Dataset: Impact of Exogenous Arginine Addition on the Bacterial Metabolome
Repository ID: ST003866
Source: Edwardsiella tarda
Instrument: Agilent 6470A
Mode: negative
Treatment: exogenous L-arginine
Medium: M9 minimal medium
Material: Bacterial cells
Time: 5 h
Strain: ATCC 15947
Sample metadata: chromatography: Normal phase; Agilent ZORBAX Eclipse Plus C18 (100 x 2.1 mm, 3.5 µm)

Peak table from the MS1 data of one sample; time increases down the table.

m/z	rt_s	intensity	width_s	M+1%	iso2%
498.293	334	1.5e6	6	-	-
297.978	334	1.4e6	4	-	-
759.351	334	1.1e6	4	84	-
311.957	334	1.1e6	4	-	-
1117.520	334	1.0e6	4	62	-
277.155	334	1.0e6	6	-	-
220.954	334	9.6e5	4	-	-
299.078	334	9.6e5	4	-	-
217.108	334	8.7e5	10	-	-
456.283	334	8.3e5	11	-	-
541.335	334	6.8e5	5	-	-
642.347	334	6.4e5	4	-	-
435.224	334	5.6e5	4	-	-
465.144	334	5.5e5	3	-	-
191.035	334	5.4e5	4	-	-
596.247	334	5.0e5	3	-	-
259.021	334	5.0e5	5	-	-
328.151	334	4.6e5	2	-	-
175.039	334	2.9e6	5	-	-
142.991	334	2.5e6	36	-	-
739.332	334	2.2e6	4	38	-
431.168	334	1.4e6	6	-	-
455.097	334	1.4e6	6	-	-
414.153	334	1.4e6	6	-	-
372.214	334	1.3e6	8	-	-
489.272	334	1.2e6	4	-	-
685.390	334	8.1e5	3	-	-
399.142	334	7.8e5	6	-	-
472.277	334	7.5e5	10	-	-
270.063	334	7.3e5	2	-	-
585.325	334	6.7e5	5	-	-
189.017	334	6.0e5	9	-	-
168.029	334	5.3e5	2	-	-
121.052	335	3.2e6	4	-	-
340.224	335	2.9e6	4	15	-
185.027	335	1.4e6	7	-	-
587.304	335	1.1e6	5	-	-
426.189	335	1.0e6	4	-	-
343.116	335	9.7e5	5	-	-
312.156	335	8.1e5	4	-	-
153.018	335	7.7e5	6	-	-
190.050	335	7.2e5	3	-	-
246.038	335	5.9e5	4	-	-
406.125	335	5.8e5	2	-	-
520.277	335	5.1e5	10	-	-
233.024	335	4.8e5	17	-	-
384.143	336	3.2e6	4	-	-
287.078	336	3.1e6	7	15	-
357.214	336	2.1e6	5	-	-
486.257	336	1.5e6	4	-	-
203.092	336	7.8e5	4	-	-
240.124	336	7.4e5	7	-	-
218.049	336	6.4e5	3	-	-
185.006	336	5.8e5	9	-	-
386.158	336	4.9e5	3	-	-
300.193	336	2.9e6	5	-	-
330.203	336	2.4e6	5	-	-
722.338	336	2.2e6	4	44	-
233.004	336	2.0e6	48	-	-
1060.547	336	1.2e6	4	59	-
468.161	336	1.1e6	4	-	-
399.261	336	1.1e6	14	-	-
436.135	336	1.1e6	5	-	-
493.156	336	1.0e6	3	-	-
241.108	336	8.9e5	6	-	-
315.085	336	8.8e5	3	-	-
1071.535	336	7.4e5	3	62	-
136.015	336	6.9e5	3	-	-
529.767	336	6.6e5	3	-	-
224.056	336	5.6e5	2	-	-
323.039	336	5.5e5	5	-	-
181.011	336	4.7e5	4	-	-
116.049	336	4.5e5	3	-	-
314.208	337	3.8e6	4	-	-
151.039	337	3.2e6	4	-	-
254.101	337	1.6e6	4	-	-
195.007	337	1.1e6	29	-	-
171.006	337	9.8e5	49	-	-
671.362	337	9.2e5	4	-	-
171.102	337	8.0e5	7	-	-
486.293	337	7.3e5	7	-	-
477.235	337	6.8e5	5	-	-
322.949	337	6.7e5	2	-	-
251.056	337	6.7e5	4	-	-
285.063	337	6.6e5	2	-	-
324.946	337	6.2e5	3	-	-
1082.522	337	6.0e5	4	-	-
192.992	337	5.5e5	28	-	-
213.076	337	5.2e5	15	-	-
247.118	337	5.0e5	2	-	-
576.271	337	3.6e6	4	57	-
1153.552	337	3.6e6	4	58	21
113.060	337	2.0e6	4	-	-
451.146	337	1.4e6	5	-	-
812.492	337	1.1e6	4	-	-
703.888	337	9.3e5	3	79	-
339.988	337	8.8e5	5	-	-
349.069	337	8.2e5	4	-	-
1175.535	337	8.0e5	4	-	-
289.023	337	8.0e5	4	-	-
887.408	337	6.6e5	3	-	-
220.998	337	5.9e5	4	-	-
325.105	337	5.8e5	5	-	-
341.935	337	5.5e5	3	-	-
362.952	338	1.3e6	5	-	-
119.049	338	1.0e6	4	-	-
677.316	338	1.0e6	4	-	-
158.986	338	8.0e5	37	-	-
230.103	338	7.0e5	3	-	-
226.006	338	6.2e5	3	-	-
307.962	338	5.8e5	4	-	-
613.357	338	5.6e5	2	-	-
406.198	338	5.4e5	2	-	-
299.113	338	4.8e5	4	-	-
299.016	339	3.6e6	22	11	-
342.240	339	3.5e6	6	19	-
734.338	339	2.7e6	4	38	-
358.198	339	2.4e6	5	-	-
355.116	339	1.6e6	6	-	-
154.014	339	1.6e6	6	-	-
171.065	339	1.6e6	5	-	-
159.006	339	1.2e6	21	-	-
405.214	339	6.3e5	7	-	-
376.967	339	6.1e5	4	-	-
449.204	339	5.8e5	3	-	-
283.084	339	5.8e5	3	-	-
380.180	339	5.8e5	3	-	-
463.220	339	5.7e5	7	-	-
201.022	339	5.2e5	2	-	-
104.995	339	5.0e5	19	-	-
295.041	339	4.5e5	13	-	-
164.034	339	1.4e6	6	-	-
322.977	339	9.3e5	8	-	-
631.309	339	8.3e5	4	-	-
708.356	339	8.2e5	4	-	-
344.219	339	8.1e5	5	-	-
411.261	339	7.8e5	4	-	-
482.204	339	6.9e5	2	-	-
268.083	339	6.3e5	5	-	-
633.326	339	6.2e5	2	-	-
441.272	339	5.5e5	2	-	-
631.369	339	5.1e5	3	-	-
339.121	340	3.8e6	5	13	-
158.081	340	2.1e6	5	-	-
234.983	340	1.5e6	7	-	-
380.148	340	1.5e6	4	-	-
251.015	340	1.2e6	24	-	-
470.298	340	8.8e5	10	-	-
174.055	340	8.4e5	3	-	-
136.039	340	6.3e5	7	-	-
407.108	340	6.0e5	3	-	-
217.012	340	3.9e6	4	-	-
264.088	340	2.5e6	4	-	-
471.282	340	2.0e6	4	-	-
181.050	340	1.8e6	5	-	-
130.086	340	1.7e6	4	-	-
413.277	340	1.7e6	8	-	-
155.070	340	1.6e6	5	-	-
435.129	340	1.3e6	4	-	-
286.070	340	9.1e5	3	-	-
567.351	340	8.8e5	4	-	-
207.008	340	8.3e5	22	-	-
348.193	340	8.1e5	5	-	-
118.029	340	8.0e5	5	-	-
249.038	340	6.8e5	4	-	-
154.062	340	6.8e5	2	-	-
484.314	340	6.6e5	5	-	-
815.360	340	6.5e5	3	-	-
422.120	340	6.4e5	3	-	-
246.077	340	5.9e5	2	-	-
325.973	340	5.5e5	3	-	-
199.061	340	5.5e5	2	-	-
364.188	340	5.0e5	4	-	-
156.991	340	4.7e5	13	-	-
164.071	340	4.5e5	2	-	-
145.923	340	4.5e5	30	-	-
116.904	340	4.4e5	23	-	-
804.370	341	2.3e6	4	90	-
240.085	341	2.0e6	4	-	-
334.177	341	1.5e6	5	-	-
239.014	341	1.4e6	37	-	-
376.224	341	8.4e5	5	-	-
383.034	341	7.8e5	28	-	-
192.066	341	7.2e5	3	-	-
391.198	341	7.0e5	5	-	-
427.292	341	6.7e5	7	-	-
433.245	341	5.6e5	4	-	-
144.922	342	3.6e6	44	-	-
580.297	342	2.4e6	4	-	-
174.998	342	2.3e6	20	-	-
672.337	342	1.8e6	4	32	-
375.131	342	1.7e6	5	-	-
243.088	342	1.4e6	5	-	-
199.097	342	9.5e5	6	-	-
541.335	342	9.2e5	7	-	-
382.035	342	8.8e5	3	-	-
439.292	342	8.7e5	5	-	-
421.136	342	8.7e5	4	-	-
187.038	342	8.4e5	18	-	-
692.306	342	7.9e5	2	-	-
